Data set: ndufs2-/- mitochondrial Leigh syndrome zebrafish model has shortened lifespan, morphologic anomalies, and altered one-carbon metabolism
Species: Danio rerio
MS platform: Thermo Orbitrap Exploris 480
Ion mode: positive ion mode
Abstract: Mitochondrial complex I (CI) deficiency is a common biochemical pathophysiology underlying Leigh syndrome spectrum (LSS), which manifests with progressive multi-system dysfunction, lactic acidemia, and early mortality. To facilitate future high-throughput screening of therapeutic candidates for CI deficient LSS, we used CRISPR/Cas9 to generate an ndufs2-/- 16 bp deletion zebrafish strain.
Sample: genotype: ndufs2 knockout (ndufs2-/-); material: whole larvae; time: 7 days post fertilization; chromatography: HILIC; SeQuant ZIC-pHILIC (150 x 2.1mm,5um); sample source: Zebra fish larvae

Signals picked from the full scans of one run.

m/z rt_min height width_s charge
888.535 8.69 4.1e5 17 -
375.045 8.69 3.7e5 6 -
262.104 8.69 3.3e5 19 -
703.576 8.69 2.6e5 53 -
176.056 8.71 1.3e6 9 -
887.919 8.71 1.3e6 11 -
413.084 8.71 6.9e5 9 -
1112.683 8.71 5.9e5 11 -
987.751 8.71 4.4e5 11 -
1045.447 8.71 3.7e5 10 -
958.327 8.71 2.5e5 16 -
656.097 8.74 1.3e6 11 -
888.150 8.74 1.3e6 37 -
1068.361 8.74 1.1e6 11 -
1192.375 8.74 8.6e5 7 -
986.171 8.74 8.4e5 9 -
1112.818 8.74 7.0e5 6 -
1043.392 8.74 6.4e5 7 -
1174.996 8.74 5.2e5 10 2
1047.992 8.74 5.0e5 11 -
958.160 8.74 4.5e5 10 -
960.576 8.74 4.0e5 13 1
1088.092 8.74 3.6e5 10 -
1077.364 8.74 3.5e5 19 -
1044.078 8.74 3.2e5 17 -
960.660 8.74 3.1e5 10 -
768.124 8.74 3.0e5 16 -
957.241 8.74 2.3e5 13 -
1151.088 8.74 2.3e5 10 -
1150.990 8.74 2.2e5 10 -
1045.264 8.74 2.1e5 23 -
424.077 8.76 1.8e6 9 -
961.661 8.76 1.7e6 14 1
1068.452 8.76 1.6e6 10 -
1068.816 8.76 1.5e6 7 -
950.670 8.76 1.5e6 6 -
1153.792 8.76 1.2e6 10 1
979.582 8.76 1.2e6 9 -
887.842 8.76 1.1e6 6 -
979.498 8.76 9.6e5 9 -
962.580 8.76 9.5e5 13 -
888.381 8.76 8.8e5 10 -
325.103 8.76 8.4e5 10 -
231.989 8.76 8.2e5 11 -
1175.297 8.76 7.7e5 14 -
979.832 8.76 7.5e5 9 -
915.662 8.76 7.4e5 7 -
979.414 8.76 7.2e5 13 3
867.134 8.76 6.6e5 11 -
461.036 8.76 6.4e5 11 -
123.980 8.76 6.2e5 9 -
1152.591 8.76 5.6e5 16 -
856.143 8.76 5.2e5 7 -
1149.792 8.76 5.1e5 11 -
1126.698 8.76 4.7e5 6 2
1048.175 8.76 4.2e5 10 -
483.046 8.76 4.2e5 10 -
762.593 8.76 4.1e5 30 -
122.995 8.76 3.8e5 9 -
1153.192 8.76 3.7e5 10 -
1175.898 8.76 3.5e5 10 -
958.577 8.76 3.4e5 17 -
116.596 8.76 2.8e5 20 -
116.586 8.76 2.8e5 20 -
116.606 8.76 2.7e5 16 -
758.570 8.76 2.6e5 57 -
1192.017 8.76 2.5e5 10 -
821.133 8.76 2.5e5 10 -
1146.988 8.76 2.2e5 19 -
106.880 8.76 2.1e5 17 -
116.616 8.76 2.1e5 23 -
106.889 8.76 1.8e5 19 -
1154.694 8.79 1.8e6 14 -
290.021 8.79 1.7e6 11 -
405.069 8.79 1.4e6 9 -
1068.725 8.79 1.2e6 11 -
395.110 8.79 1.0e6 10 -
979.666 8.79 9.5e5 9 -
1175.396 8.79 8.9e5 13 -
343.113 8.79 8.7e5 7 -
1068.269 8.79 8.6e5 13 -
951.172 8.79 7.9e5 6 -
333.118 8.79 7.0e5 10 -
987.334 8.79 6.9e5 9 -
1056.689 8.79 6.5e5 6 2
1069.090 8.79 6.2e5 7 -
1045.631 8.79 6.1e5 7 -
1149.695 8.79 5.9e5 7 -
1161.706 8.79 5.8e5 6 -
1152.888 8.79 4.9e5 7 -
1087.728 8.79 4.5e5 7 -
734.570 8.79 4.1e5 29 -
635.113 8.79 3.9e5 9 -
1088.001 8.79 3.8e5 9 -
979.916 8.79 3.7e5 11 -
806.570 8.79 3.6e5 13 -
1047.902 8.79 3.6e5 7 -
186.078 8.79 3.4e5 29 -
672.071 8.79 3.1e5 11 -
789.621 8.79 2.3e5 29 -
786.602 8.79 2.1e5 24 -
987.669 8.79 2.0e5 17 -
1042.718 8.79 1.9e5 27 -
1030.162 8.81 1.4e6 10 1
212.050 8.81 1.3e6 11 -
1049.995 8.81 8.0e5 14 -
1068.908 8.81 7.8e5 9 -
1045.536 8.81 4.8e5 14 -
423.088 8.81 4.8e5 10 -
423.069 8.81 4.8e5 9 -
1155.093 8.81 3.5e5 20 -
226.776 8.81 2.8e5 9 -
235.093 8.81 2.7e5 46 -
357.009 8.81 2.6e5 9 -
224.059 8.81 2.5e5 13 -
1045.721 8.81 1.8e5 16 -
1175.197 8.83 1.1e6 10 -
1154.894 8.83 1.1e6 10 -
276.156 8.83 9.1e5 11 -
1175.096 8.83 8.3e5 10 2
535.096 8.83 5.4e5 9 -
251.096 8.83 5.4e5 11 -
355.012 8.83 5.2e5 10 -
826.192 8.83 4.4e5 10 -
1175.698 8.83 4.2e5 11 -
1153.691 8.83 3.2e5 6 -
1133.083 8.83 3.0e5 19 -
827.082 8.83 2.6e5 6 -
1149.991 8.83 2.5e5 11 -
616.046 8.86 1.4e6 10 -
615.155 8.86 1.0e6 11 1
434.111 8.86 9.1e5 9 -
1135.487 8.86 6.4e5 6 -
1150.092 8.86 3.7e5 22 -
960.744 8.86 3.6e5 7 -
262.140 8.86 3.5e5 19 -
658.104 8.86 3.5e5 7 -
749.109 8.86 2.9e5 11 -
195.123 8.86 2.8e5 36 -
771.127 8.86 2.3e5 7 -
1152.991 8.86 2.2e5 7 -
422.037 8.86 2.1e5 9 -
735.574 8.86 1.7e5 14 -
315.080 8.88 1.4e6 10 -
205.082 8.88 1.1e6 11 -
168.066 8.88 2.7e5 14 -
115.063 8.88 2.4e5 11 -
237.091 8.90 9.8e5 13 -
447.069 8.90 8.9e5 10 -
405.010 8.90 7.1e5 13 -
490.161 8.90 5.2e5 23 -
350.016 8.90 3.9e5 11 -
625.116 8.90 3.8e5 10 -
830.158 8.90 3.5e5 7 -
841.108 8.90 3.0e5 7 -
960.145 8.90 2.5e5 9 -
175.083 8.90 2.4e5 7 -
247.141 8.90 2.2e5 10 -
158.045 8.90 2.1e5 7 -
1176.080 8.90 2.0e5 9 -
346.042 8.90 1.9e5 10 -
279.687 8.90 1.6e5 27 -
187.072 8.90 9.9e4 6 -
173.092 8.90 9.4e4 34 -
344.086 8.93 1.3e6 10 -
100.112 8.93 9.7e5 66 -
1134.385 8.93 8.0e5 34 -
630.072 8.93 6.6e5 11 -
945.488 8.93 3.5e5 11 -
507.133 8.93 3.1e5 11 -
426.992 8.93 2.9e5 10 -
248.088 8.93 2.9e5 11 -
582.073 8.93 2.4e5 7 -
148.097 8.93 2.0e5 158 -
1133.383 8.93 2.0e5 17 -
126.055 8.93 1.8e5 26 -
962.747 8.93 1.7e5 10 -
375.045 8.93 1.7e5 11 -
929.807 8.93 1.4e5 20 -
274.275 8.93 1.4e5 106 -
105.110 8.93 1.3e5 21 -
958.747 8.93 1.3e5 6 -
211.137 8.93 1.3e5 39 -
137.046 8.95 1.0e6 13 -
138.055 8.95 6.0e5 14 -
646.046 8.95 2.5e5 10 -
290.146 8.95 1.6e5 7 -
706.067 8.95 1.3e5 7 -
294.096 8.95 1.3e5 16 -
1032.262 8.98 5.4e5 33 -
371.037 8.98 4.7e5 10 -
245.057 8.98 3.3e5 14 -
1134.284 8.98 3.1e5 20 -
364.101 8.98 2.7e5 11 -
1144.583 8.98 1.8e5 10 -
469.107 8.98 1.4e5 7 -
1144.684 8.98 1.3e5 6 -
226.181 8.98 1.2e5 41 -
126.088 8.98 1.1e5 33 -
369.987 8.98 1.0e5 9 -
